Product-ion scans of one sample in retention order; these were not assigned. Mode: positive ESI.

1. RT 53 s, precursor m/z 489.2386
171.0813/10  187.0274/10  192.8788/12  199.0618/17  203.9048/9  268.1258/9  310.1465/9  311.1201/13  311.1529/11  329.1301/100  330.0142/10  330.1227/11  331.1268/11  487.2158/11

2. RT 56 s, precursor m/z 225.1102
113.0596/5  137.0551/5  143.0825/5  143.1057/9  146.0518/7  156.0656/6  167.0690/6  170.9884/6  187.0703/6  203.0566/7  207.0667/6  209.1665/7  215.0551/5  225.1111/100

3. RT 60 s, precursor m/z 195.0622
107.0696/6  109.0637/7  114.0863/7  131.0032/8  133.0838/10  135.0403/7  139.0526/9  154.9438/7  157.0575/9  164.0553/6  180.1325/6  181.0410/8  185.0629/13  195.0649/100

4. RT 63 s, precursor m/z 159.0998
81.0677/3  97.0660/30  99.0816/8  111.0828/4  113.0561/4  119.0164/3  123.0803/18  127.0800/5  128.9360/4  134.0262/3  140.0289/4  141.0905/100  148.0392/5  159.1014/8

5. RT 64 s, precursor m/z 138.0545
81.0673/12  93.0330/10  95.0124/13  97.0667/13  106.0123/12  107.0673/14  109.0660/11  111.0433/18  112.0714/11  115.0430/12  117.0406/18  124.0489/20  126.0332/13  138.0564/100

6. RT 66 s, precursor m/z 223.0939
89.0520/3  101.0247/3  107.0744/4  120.0789/4  139.1140/3  150.0603/4  151.0807/3  162.0544/4  165.1228/4  172.0112/4  179.0701/3  206.0900/3  207.0964/5  223.0932/100

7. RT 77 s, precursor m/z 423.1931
127.1145/4  139.0401/4  187.0817/3  200.0605/4  205.0833/3  206.0638/5  207.0995/5  223.0951/100  224.0983/12  225.1104/38  226.1111/10  236.0598/4  291.0957/3  355.9627/4

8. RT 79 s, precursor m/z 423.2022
128.0759/3  139.0392/7  169.0489/3  212.0906/3  223.0943/100  224.0980/19  225.1094/70  226.1167/4  257.0696/3  263.0872/4  267.1292/5  291.0855/8  310.1583/3  311.0852/3

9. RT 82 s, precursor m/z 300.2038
89.0591/19  100.0630/16  133.0836/26  137.0544/12  139.0738/9  161.0614/12  177.1118/20  190.9697/10  197.0635/14  211.0819/9  255.0807/10  283.1746/100  284.1785/38  295.9803/11

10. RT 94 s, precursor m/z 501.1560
137.0589/14  154.1258/10  177.0265/12  185.0754/11  203.0592/14  223.0923/13  281.1000/14  283.1485/17  299.0628/14  299.1480/21  300.1625/13  303.1261/14  499.1505/15  501.1576/100

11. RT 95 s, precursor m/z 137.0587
93.0663/5  97.9891/5  109.0639/5  124.0471/7  137.0587/100

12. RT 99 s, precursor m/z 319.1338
85.0649/10  123.1155/7  125.0611/7  165.0913/8  167.0567/10  256.0594/8  261.1204/8  282.1042/8  282.1356/10  285.1359/8  299.0528/7  300.0557/10  317.1599/9  319.1349/100

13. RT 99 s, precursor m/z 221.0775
84.9452/13  97.0687/23  98.9754/38  130.0457/17  145.0305/20  148.0838/30  160.0582/22  192.9992/16  193.0720/23  200.0888/17  213.0383/19  221.0762/100

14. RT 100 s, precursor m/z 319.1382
132.0995/8  145.0352/7  151.0137/8  151.0760/7  161.1334/8  171.1230/9  193.0477/7  221.0745/7  241.0664/12  242.0657/7  242.1257/12  270.0822/8  275.0633/8  319.1376/100

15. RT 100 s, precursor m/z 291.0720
107.0858/4  123.0440/42  123.0842/4  139.0397/100  143.0440/5  147.0447/21  165.0505/10  177.0079/4  207.0654/12  234.1139/4  273.0814/5  273.1348/4  273.1721/4  289.1837/4

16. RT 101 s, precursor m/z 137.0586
81.0672/4  91.0538/7  122.0418/12  122.0695/4  123.0339/4  137.0597/100

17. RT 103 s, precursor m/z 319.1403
154.0294/5  163.0471/7  194.9212/6  229.0755/6  259.1239/6  260.1275/7  261.0998/6  261.1316/9  265.1055/8  267.1586/10  281.0876/7  283.1566/11  299.0891/6  319.1367/100

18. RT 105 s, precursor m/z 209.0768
95.0506/9  115.9606/7  120.0351/8  137.0249/5  162.0516/5  169.0411/8  169.1209/10  183.0341/5  187.0222/11  190.0389/7  202.9857/8  209.0805/100

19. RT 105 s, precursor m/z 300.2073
89.0584/32  117.0554/6  133.0860/35  137.0592/24  165.0494/4  177.1134/24  181.0521/4  211.0768/4  221.1238/5  239.1514/8  253.0910/4  281.1027/4  283.1744/100  284.1801/23

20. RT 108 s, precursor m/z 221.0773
107.0882/51  117.0610/66  125.0716/69  137.0744/46  137.0985/80  150.0163/77  152.0474/57  163.1051/77  165.0236/49  168.0240/46  183.0510/86  184.0343/94  196.7807/91  211.0530/100

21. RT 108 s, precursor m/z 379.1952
155.0529/9  183.0989/19  185.1067/9  197.0563/9  198.0727/12  213.0974/8  231.0835/12  247.1797/8  249.0956/8  289.1081/9  331.2151/10  341.1227/8  377.1404/12  379.1937/100

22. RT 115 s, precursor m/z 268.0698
79.0544/61  81.0701/61  103.0427/66  129.0501/63  154.0603/66  165.1330/95  191.0285/73  206.9566/59  223.0604/63  229.0038/66  231.1365/66  233.0796/100  235.0953/61  251.1261/61

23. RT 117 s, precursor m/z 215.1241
81.0695/10  127.1125/8  130.0677/6  135.0801/7  141.0950/7  153.0482/6  153.1315/5  164.0798/7  174.0686/5  178.0973/5  195.1032/8  198.1467/8  199.1466/6  215.1246/100

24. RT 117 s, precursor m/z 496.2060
153.0552/19  154.0617/12  170.0560/15  185.0787/100  186.0834/20  197.0793/14  209.0836/14  227.0993/12  251.1244/23  267.1510/16  281.1094/14  281.1294/13  311.1111/15  317.1227/26

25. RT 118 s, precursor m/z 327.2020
87.0440/8  89.0609/43  90.0636/9  133.0878/100  134.0908/11  169.0500/10  177.1106/26  185.1106/6  194.1253/9  201.0059/12  232.0584/7  268.0706/11  325.1634/36  327.1988/81

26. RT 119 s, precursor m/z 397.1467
123.0451/8  169.1447/9  192.9796/8  199.0718/10  222.1395/9  225.0726/10  229.1485/8  233.0427/8  303.1169/9  313.0716/9  384.1244/10  395.1366/11  395.1730/14  397.1520/100

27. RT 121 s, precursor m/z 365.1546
143.0694/5  168.0731/5  184.0668/6  209.0937/8  245.0816/6  264.0833/7  285.0989/7  299.1048/5  305.1540/13  334.0363/5  347.1660/8  363.1088/6  363.1627/81  365.1550/100

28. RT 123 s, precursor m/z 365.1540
133.0989/4  135.0674/4  151.0390/9  183.0775/4  191.1306/5  209.0534/5  222.0788/6  277.0908/5  301.6895/5  303.0975/4  332.1622/6  347.1647/5  363.1619/94  365.1556/100

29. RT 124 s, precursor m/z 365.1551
204.0680/3  206.0897/4  213.0749/3  230.1048/3  247.0544/4  295.1094/4  304.1383/4  305.1573/9  317.0004/4  330.0744/3  347.1578/4  363.0867/4  363.1627/100  365.1580/79

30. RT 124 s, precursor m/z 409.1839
145.0158/8  163.0264/11  225.0669/9  233.0694/8  257.1258/8  277.1015/11  278.1666/9  321.1197/14  365.1490/45  366.1421/11  368.2256/11  391.1956/10  407.1799/13  409.1881/100

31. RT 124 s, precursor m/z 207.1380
81.0669/100  85.0299/44  133.0337/37  135.0116/38  135.0298/46  147.0674/56  147.1194/46  150.0990/58  155.0590/69  157.0162/54  164.9805/35  205.0378/35

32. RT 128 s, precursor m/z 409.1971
178.0860/3  189.0508/3  209.0837/3  241.1330/3  243.0567/3  278.1598/4  347.1692/3  365.1474/6  368.2152/3  391.1906/30  392.1966/7  393.3675/3  407.1882/12  409.2012/100

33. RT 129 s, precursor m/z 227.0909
131.0928/5  140.0465/20  149.1275/5  155.0709/54  156.0777/5  173.0820/8  181.0497/100  182.0546/14  184.1034/6  191.0368/5  209.0755/11  209.1539/9  211.1324/6  227.0885/74

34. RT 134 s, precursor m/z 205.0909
131.0651/1  139.0524/2  143.0063/2  148.0591/5  149.0939/2  160.9483/1  161.0646/15  163.0272/5  172.0776/2  174.0652/1  181.0176/1  183.0800/10  189.1281/3  205.0914/100

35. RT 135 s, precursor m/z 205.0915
108.0343/1  116.9854/1  126.0391/2  139.0484/1  160.0619/1  161.0656/15  163.0295/3  174.0693/2  175.0729/1  181.0414/2  183.0785/14  189.0447/1  189.0941/3  205.0904/100

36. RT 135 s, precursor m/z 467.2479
133.0216/1  179.0699/3  192.0846/2  205.0910/3  211.0825/2  252.1380/2  267.1636/2  281.1348/3  287.1506/1  290.1013/2  388.1461/2  427.0424/2  465.2067/2  467.2465/100

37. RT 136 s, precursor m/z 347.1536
129.0707/12  179.0831/11  210.0671/11  211.0760/100  212.0743/11  225.0917/22  253.0910/22  257.0935/18  265.1220/14  275.1081/34  293.1141/27  301.1079/22  311.1295/44  312.1316/14

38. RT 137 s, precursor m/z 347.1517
137.0594/22  157.0646/23  175.0728/19  183.0803/20  199.0770/19  211.0769/100  212.0797/24  237.0888/18  251.1068/48  253.0879/19  275.1077/26  311.1257/44  329.1362/28  330.1430/20

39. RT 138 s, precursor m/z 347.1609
155.0660/20  165.0664/36  167.0702/45  181.0851/21  193.0514/22  193.0718/26  211.0773/100  225.0912/45  228.0791/22  253.0937/33  269.1181/29  288.1002/31  303.1240/28  329.1413/36

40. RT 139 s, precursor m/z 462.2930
87.0437/15  89.0646/14  101.0577/9  133.0834/17  145.0839/12  163.0993/11  174.1136/7  181.0305/8  225.1092/8  265.1448/22  445.2628/100  446.2696/13  447.2760/10  462.2880/11

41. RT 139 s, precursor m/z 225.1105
81.0713/8  107.0876/6  120.0811/6  121.1034/8  139.0730/9  143.1102/7  150.0211/7  160.1163/6  161.1353/10  167.1088/6  184.1203/8  189.1320/7  207.1346/8  225.1092/100

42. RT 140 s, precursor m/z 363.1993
99.0453/3  167.0343/3  169.0624/3  181.0515/6  207.0613/5  236.0782/4  254.0274/3  268.1790/3  270.1054/3  278.1247/4  310.1203/3  319.1293/4  361.1526/10  363.2009/100

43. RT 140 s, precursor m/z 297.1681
99.0349/5  128.0754/4  147.0727/6  149.1074/5  171.1141/6  178.0215/5  203.1124/5  217.1170/7  219.1076/4  232.0581/4  233.0802/5  279.1619/4  295.1155/5  297.1667/100

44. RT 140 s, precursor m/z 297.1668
149.0584/5  150.0979/5  155.1061/4  179.9924/4  181.0747/4  182.1237/5  218.0840/4  239.1316/7  245.1174/8  251.0844/6  278.0904/4  279.1200/5  295.1440/8  297.1678/100

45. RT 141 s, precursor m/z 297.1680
98.9744/6  129.0671/5  141.0898/5  143.0309/5  149.1335/5  165.0880/5  177.0563/6  253.0707/5  261.1466/6  277.0942/5  280.1992/6  295.1180/7  295.1524/11  297.1649/100

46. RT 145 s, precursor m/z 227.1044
99.0422/5  139.0522/10  148.0557/4  151.1134/4  160.0579/4  161.0651/11  163.0284/7  181.0351/5  183.0584/4  183.0791/6  205.0929/29  207.0550/8  209.1542/9  227.1043/100

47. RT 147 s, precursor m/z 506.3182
87.0468/6  89.0606/14  133.0855/27  209.1518/5  218.0777/6  251.1164/5  265.1432/14  267.1574/20  281.1414/10  295.1696/5  449.2404/6  489.2887/100  490.2913/30  506.3225/19

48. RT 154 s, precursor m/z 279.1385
109.0299/7  116.9850/8  117.0707/9  171.1288/14  186.0625/9  191.0935/7  199.0773/19  211.0737/45  223.0820/7  225.0899/33  237.0890/13  258.0883/10  267.0905/40  279.1399/100

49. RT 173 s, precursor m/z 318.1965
80.0547/30  89.0603/100  90.0626/12  102.0690/17  123.0421/11  124.0810/30  133.0860/70  155.1006/26  165.0533/19  167.0338/76  177.1137/30  257.0722/8  283.1529/9  283.1885/10

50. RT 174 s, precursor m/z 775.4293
89.0586/1  93.0679/1  133.0836/1  291.0286/1  325.1303/1  427.2736/1  449.2461/1  521.2352/1  586.2459/1  754.4495/1  771.4779/2  773.4048/1  773.4926/1  775.4297/100

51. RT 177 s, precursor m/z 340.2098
80.0545/8  89.0604/100  102.0682/21  124.0813/9  133.0873/72  146.0945/14  155.0989/32  162.0643/6  177.1105/38  178.1155/11  181.0528/6  221.1343/9  287.1348/7  321.1446/7

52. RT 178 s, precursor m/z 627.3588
123.0419/7  181.0536/12  209.0800/11  265.0919/7  267.0880/5  281.1356/5  341.1573/5  341.1913/7  383.2097/5  397.1077/5  624.0328/24  624.1363/5  625.2924/17  627.3607/100

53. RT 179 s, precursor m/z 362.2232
80.0552/18  89.0599/86  90.0643/10  102.0673/50  124.0810/30  133.0867/100  146.0943/12  155.0986/50  164.1035/18  177.1134/59  199.1249/33  221.1420/18  239.1480/7  362.2208/10

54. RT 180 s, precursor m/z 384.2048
89.0608/6  101.0569/1  119.0855/1  133.0873/5  144.0735/2  166.0914/2  177.1105/2  188.1087/2  189.1078/2  192.0489/1  218.0981/1  381.7001/8  382.1971/7  384.2050/100

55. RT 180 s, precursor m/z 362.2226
80.0555/10  89.0600/96  102.0670/43  107.0690/8  124.0807/23  133.0865/100  146.0925/14  155.1003/39  175.0943/6  177.1129/65  178.1144/5  199.1256/13  221.1401/19  309.1889/6

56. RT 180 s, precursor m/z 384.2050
89.0609/3  99.0452/3  147.0811/2  165.0956/2  166.0901/2  181.0540/3  203.1122/2  224.0751/2  360.1863/2  364.1996/2  373.7092/2  381.6964/7  382.1986/6  384.2054/100

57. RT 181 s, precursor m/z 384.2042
83.0503/9  89.0587/28  111.0818/8  133.0834/16  144.0783/9  181.0510/9  184.0888/8  206.0894/9  273.0711/10  283.1636/9  364.2198/9  381.6949/11  382.1988/33  384.2033/100

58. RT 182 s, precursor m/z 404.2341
80.0557/21  87.0448/22  89.0602/100  133.0868/53  144.0785/41  166.0876/41  177.1111/35  178.1191/29  181.0892/21  219.1183/40  225.1119/28  254.1424/28  283.1812/21  389.1876/23

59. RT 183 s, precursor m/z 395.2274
89.0595/100  133.0849/98  144.0757/57  151.0426/11  155.0955/22  166.0893/54  177.1115/44  188.1025/50  221.1396/28  232.1273/28  262.1576/29  263.1588/12  393.1946/16  393.2115/18

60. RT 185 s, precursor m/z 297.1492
99.0804/25  109.0923/30  125.0967/39  126.0622/27  127.0757/31  133.0661/28  149.1380/25  167.0628/31  195.1043/32  237.0920/35  279.1375/39  279.1931/33  295.1574/33  297.1536/100

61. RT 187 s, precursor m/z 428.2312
89.0605/4  133.0857/5  144.0784/2  166.0900/3  177.1154/3  188.1061/4  210.1130/2  232.1293/2  377.2322/2  417.2388/3  425.2254/3  425.7269/8  426.2209/3  428.2318/100

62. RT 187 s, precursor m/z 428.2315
89.0614/6  133.0850/4  143.1102/2  144.0810/2  155.1001/3  166.0908/7  188.1018/2  210.1128/3  232.0672/3  232.1303/4  425.2211/3  425.7244/6  426.2245/6  428.2308/100

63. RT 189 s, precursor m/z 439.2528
89.0607/100  133.0847/86  144.0790/62  166.0905/64  177.1133/70  188.1040/42  199.1214/15  210.1208/28  221.1399/28  232.1309/47  428.7635/24  437.1988/19  437.2489/70  439.2558/52

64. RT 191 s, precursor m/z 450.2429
89.0595/7  133.0891/8  144.0782/7  177.1089/6  181.0496/4  199.0635/5  295.1623/4  393.2218/4  435.2731/4  439.2591/6  447.2412/17  447.7382/15  448.1950/4  450.2447/100

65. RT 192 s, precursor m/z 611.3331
89.0583/7  133.0876/8  184.0743/5  227.0999/5  261.1264/5  351.1940/6  393.2234/5  600.3417/11  600.8408/10  608.3165/24  608.8246/21  609.3188/15  609.8216/7  611.3254/100

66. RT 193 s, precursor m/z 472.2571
89.0573/4  133.0852/5  144.0770/3  166.0914/4  188.1004/2  221.1419/2  232.1299/3  254.1445/3  461.2650/4  461.7660/5  469.2502/13  469.7462/9  470.2497/4  472.2571/100

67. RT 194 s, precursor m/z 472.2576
83.0514/3  89.0597/6  166.0927/4  177.1176/4  188.1021/8  209.1467/4  295.1300/5  388.2666/5  451.2640/4  461.2704/5  469.2485/14  469.7533/5  470.2474/5  472.2557/100

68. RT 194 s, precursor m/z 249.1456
98.1060/4  129.0372/5  133.0996/4  137.0975/5  138.1016/5  146.1086/4  148.0682/4  149.0952/8  172.0760/4  177.0769/4  183.0831/5  189.1039/5  190.1277/7  249.1456/100

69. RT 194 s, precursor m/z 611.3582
89.0605/23  133.0887/45  177.1145/32  195.1268/10  239.1470/14  331.1796/15  349.1553/11  463.2325/14  608.2967/17  608.8150/21  609.2123/13  609.2497/13  609.2966/12  611.3575/100

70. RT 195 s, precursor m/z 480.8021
89.0606/90  124.0811/25  133.0873/100  166.0901/92  177.1107/90  188.1025/63  199.1252/40  210.1155/35  221.1398/67  232.1285/79  265.1620/29  276.1523/30  479.2373/21  479.2652/31

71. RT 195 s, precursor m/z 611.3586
89.0604/13  123.0450/6  133.0847/19  221.1443/6  239.1439/9  249.1079/6  327.2094/6  331.1751/8  351.2191/17  352.1836/7  367.2089/10  608.3201/9  609.3281/9  611.3560/100

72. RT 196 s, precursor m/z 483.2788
89.0604/100  102.0683/19  133.0851/85  144.0755/71  166.0886/38  177.1115/32  188.1032/43  199.1275/17  210.1182/44  221.1416/33  243.1517/12  254.1410/18  481.2354/28  481.2568/28

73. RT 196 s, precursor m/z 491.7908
89.0600/69  133.0863/99  166.0883/56  177.1148/63  193.0784/48  222.1454/47  243.1541/43  254.1526/45  267.1512/44  433.2226/42  472.7937/69  483.2792/100  483.7862/49  489.2641/79

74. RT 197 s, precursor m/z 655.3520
133.0832/5  137.0615/5  351.2101/6  360.2094/6  439.2390/4  459.2475/4  644.3510/7  644.8713/12  645.3726/7  652.3395/40  652.8448/19  652.8984/6  653.3624/9  655.3508/100

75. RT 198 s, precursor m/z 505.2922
89.0606/67  133.0852/100  144.0772/36  166.0901/61  177.1145/32  188.1004/30  199.1274/21  210.1179/26  221.1388/24  232.1300/19  254.1423/23  262.1415/19  280.1486/11  505.2951/21

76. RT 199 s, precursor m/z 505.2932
87.0449/16  89.0604/100  133.0853/99  144.0792/28  166.0903/52  177.1112/29  181.0483/14  188.1029/75  199.1253/16  210.1136/26  221.1423/20  232.1289/34  243.1542/16  254.1434/13

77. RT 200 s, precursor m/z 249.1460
93.0698/13  109.0653/7  111.0446/6  113.0334/5  116.0835/5  119.0864/6  121.0682/5  123.0367/5  150.0664/5  185.1327/6  201.0783/6  233.1403/6  239.0926/7  249.1473/100

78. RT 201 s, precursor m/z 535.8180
89.0584/100  133.0866/75  166.0919/43  175.0866/33  210.1136/57  225.0829/29  232.1313/45  254.1415/43  276.1554/37  291.1138/26  295.1545/34  320.2390/33  501.3093/27  527.3014/63

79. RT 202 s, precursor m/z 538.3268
87.0454/12  89.0593/90  133.0865/100  146.0941/15  155.1021/34  177.1127/77  178.1149/13  199.1280/31  221.1365/44  243.1523/14  357.1134/15  535.3083/18  535.7914/12  536.2932/12

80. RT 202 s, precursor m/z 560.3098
89.0600/5  133.0865/7  177.1149/4  188.1080/4  210.1158/5  232.1324/6  276.1524/3  298.1673/3  549.3167/5  557.3016/11  557.8044/6  558.3026/3  558.3370/6  560.3108/100

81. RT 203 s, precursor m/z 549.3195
89.0610/100  133.0867/88  144.0760/16  166.0893/61  177.1090/79  188.1039/72  199.1235/28  210.1168/50  221.1411/27  232.1288/38  254.1420/21  276.1555/28  317.7063/29  547.2524/18

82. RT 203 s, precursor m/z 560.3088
89.0599/6  133.0843/8  137.0592/4  144.0771/3  175.1093/4  177.1130/5  188.1044/4  549.3195/8  549.8242/5  550.3283/3  557.2975/11  557.8250/7  558.3159/3  560.3087/100

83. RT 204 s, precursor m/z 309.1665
97.0647/7  109.0641/6  123.0802/8  125.0960/9  137.0968/7  147.1180/7  174.0833/6  235.1336/6  245.0445/9  273.1856/9  291.1942/13  307.1528/8  307.1901/8  309.1643/100

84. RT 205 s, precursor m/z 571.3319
89.0608/89  133.0854/100  144.0788/23  166.0888/30  177.1113/29  184.0719/72  188.1023/46  210.1163/47  221.1395/20  232.1293/35  254.1449/22  276.1520/18  569.3093/22  569.3517/27

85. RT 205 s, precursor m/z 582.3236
89.0595/7  133.0867/3  177.0510/3  184.0746/9  188.1071/3  209.0813/5  232.1318/3  571.3250/4  571.8274/6  579.3072/11  579.8190/6  579.8381/6  580.3436/9  582.3222/100

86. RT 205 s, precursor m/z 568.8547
89.0596/51  133.0872/40  166.0903/26  177.1122/24  184.0737/100  188.1046/41  210.1193/21  221.1374/12  232.1261/37  243.1555/11  254.1439/19  276.1552/22  393.2139/15  567.3151/38

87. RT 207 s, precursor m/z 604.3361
89.0600/5  133.0873/6  144.0791/2  210.1154/2  232.1312/3  262.1300/2  276.1569/4  593.3500/8  593.8469/6  594.3472/2  601.3363/4  601.8579/12  602.3522/6  604.3354/100

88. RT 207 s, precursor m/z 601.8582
133.0856/79  144.0757/19  177.1117/28  188.1037/17  210.1153/22  232.1327/39  254.1422/35  283.1742/25  349.1972/18  590.8701/19  593.3414/30  593.8486/43  599.3678/26  601.8578/100

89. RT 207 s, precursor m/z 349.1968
107.0503/4  115.0514/3  133.0679/5  143.0714/3  173.0604/7  181.0498/3  189.1114/3  190.1316/3  245.0411/3  293.1723/3  313.1624/6  333.2076/3  347.1843/8  349.1956/100

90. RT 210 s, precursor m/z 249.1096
86.0972/5  99.0390/5  161.1042/7  163.0690/6  164.0779/5  176.0154/5  187.1165/6  188.1654/5  192.0976/6  200.0715/5  209.1205/5  230.1448/5  237.1094/5  249.1091/100

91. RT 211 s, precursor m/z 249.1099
121.0666/3  165.0538/4  173.0587/3  187.1464/3  189.0991/3  191.1353/3  205.1107/3  207.0981/4  208.0957/3  212.0521/3  229.0438/3  231.1488/4  247.0866/4  249.1108/100
